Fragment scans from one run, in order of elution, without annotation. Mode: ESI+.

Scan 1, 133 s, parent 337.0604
++++ (50-100%): [203.071 / 247.075 / 203.983 / 217.045 / 279.069]
+++ (20-50%): [175.064 / 233.106]
++ (5-20%): [221.053 / 293.142 / 291.104]

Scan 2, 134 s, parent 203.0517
++++ (50-100%): [185.120 / 172.224 / 116.158]
+++ (20-50%): [100.140 / 159.164 / 143.156 / 125.132 / 175.183]
++ (5-20%): [133.133 / 146.066]

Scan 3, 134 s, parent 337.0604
++++ (50-100%): [203.104 / 247.115 / 204.014 / 217.083 / 279.128]
+++ (20-50%): [175.063 / 233.084]
++ (5-20%): [221.087 / 293.146 / 291.139]

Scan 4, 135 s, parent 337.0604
++++ (50-100%): [203.072 / 247.066 / 204.011 / 217.076 / 279.120]
+++ (20-50%): [175.054]
++ (5-20%): [233.075 / 293.128 / 221.060 / 291.131]

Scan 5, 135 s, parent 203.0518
++++ (50-100%): [158.151 / 172.163 / 185.094 / 116.112 / 133.066 / 143.119]
+++ (20-50%): [126.143 / 175.060 / 88.058 / 115.128]

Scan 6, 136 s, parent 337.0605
++++ (50-100%): [203.077 / 247.065 / 204.019 / 217.062 / 279.110]
+++ (20-50%): [175.055 / 233.062]
++ (5-20%): [221.065 / 293.121 / 291.075]

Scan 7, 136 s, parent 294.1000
++++ (50-100%): [160.058 / 161.062]
++ (5-20%): [132.101 / 248.159 / 133.087 / 247.143]

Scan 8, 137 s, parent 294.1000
++++ (50-100%): [160.077 / 161.052]
++ (5-20%): [132.089 / 248.142 / 133.103 / 247.150]

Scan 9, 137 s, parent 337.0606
++++ (50-100%): [203.072 / 247.101 / 204.001 / 217.045 / 279.091]
+++ (20-50%): [175.048 / 233.065]
++ (5-20%): [293.139 / 291.086 / 221.039]

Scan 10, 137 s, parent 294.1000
++++ (50-100%): [160.046 / 161.046]
++ (5-20%): [132.093 / 248.108 / 247.115 / 133.081]

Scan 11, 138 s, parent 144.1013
++++ (50-100%): [84.104]
+++ (20-50%): [112.090 / 116.091]
++ (5-20%): [127.124 / 126.103 / 85.089 / 129.174]
+ (0-5%): [69.091 / 72.093 / 74.087]

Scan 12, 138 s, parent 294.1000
++++ (50-100%): [160.045 / 161.050]
++ (5-20%): [132.101 / 248.114 / 133.081 / 247.112]

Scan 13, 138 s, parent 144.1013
++++ (50-100%): [126.102 / 112.122]
+++ (20-50%): [72.088 / 85.066]
++ (5-20%): [74.014 / 115.148 / 73.079 / 117.114 / 58.973 / 57.045]

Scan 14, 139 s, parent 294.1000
++++ (50-100%): [160.075 / 161.036]
++ (5-20%): [132.073 / 248.090 / 133.097 / 247.121]

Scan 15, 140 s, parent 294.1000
++++ (50-100%): [160.084 / 161.093]
++ (5-20%): [132.100 / 248.161 / 247.121 / 133.089]

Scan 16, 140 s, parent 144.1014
++++ (50-100%): [127.136 / 99.114]
+++ (20-50%): [112.019]
++ (5-20%): [88.095 / 128.090 / 115.097]
+ (0-5%): [55.033 / 121.106]

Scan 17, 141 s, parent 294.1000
++++ (50-100%): [160.087 / 161.052]
++ (5-20%): [132.088 / 248.133 / 133.074 / 247.142]

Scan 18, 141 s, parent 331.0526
++++ (50-100%): [287.136]
+++ (20-50%): [269.140]
++ (5-20%): [225.118]
+ (0-5%): [313.320 / 273.190 / 271.134 / 227.234 / 253.091 / 241.203 / 243.169]

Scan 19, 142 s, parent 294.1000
++++ (50-100%): [160.079 / 161.079]
++ (5-20%): [132.115 / 248.142 / 133.111 / 247.112]

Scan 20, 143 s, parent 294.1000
++++ (50-100%): [160.082 / 161.058]
++ (5-20%): [132.087 / 248.134 / 247.109 / 133.084]

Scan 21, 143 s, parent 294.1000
++++ (50-100%): [160.086 / 161.066]
++ (5-20%): [132.092 / 248.152 / 133.088 / 247.141]

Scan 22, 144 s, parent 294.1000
++++ (50-100%): [160.077 / 161.048]
++ (5-20%): [132.052 / 248.136 / 133.073 / 247.139]

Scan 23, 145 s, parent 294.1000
++++ (50-100%): [160.079 / 161.059]
++ (5-20%): [132.110 / 248.162 / 133.090 / 247.165]

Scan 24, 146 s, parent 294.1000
++++ (50-100%): [160.073 / 161.067]
++ (5-20%): [132.105 / 248.190 / 133.135 / 247.136]

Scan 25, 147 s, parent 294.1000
++++ (50-100%): [160.078 / 161.070]
++ (5-20%): [132.089 / 248.122 / 133.091 / 247.127]

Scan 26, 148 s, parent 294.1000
++++ (50-100%): [160.054 / 161.074]
++ (5-20%): [132.117 / 248.139 / 133.078 / 247.160]

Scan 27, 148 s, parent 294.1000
++++ (50-100%): [160.109 / 161.064]
++ (5-20%): [132.090 / 248.180 / 133.088 / 247.164]

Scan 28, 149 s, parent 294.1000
++++ (50-100%): [160.093 / 161.094]
++ (5-20%): [132.100 / 248.130 / 133.100 / 247.137]

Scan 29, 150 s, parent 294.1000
++++ (50-100%): [160.097 / 161.052]
++ (5-20%): [132.089 / 248.135 / 133.076 / 247.139]

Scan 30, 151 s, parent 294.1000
++++ (50-100%): [160.079 / 161.059]
++ (5-20%): [132.111 / 248.155 / 133.129 / 247.162]

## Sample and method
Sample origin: Homo sapiens
Mass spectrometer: LTQ Orbitrap Velos (Thermo Scientific)
Material: maternal plasma
Study: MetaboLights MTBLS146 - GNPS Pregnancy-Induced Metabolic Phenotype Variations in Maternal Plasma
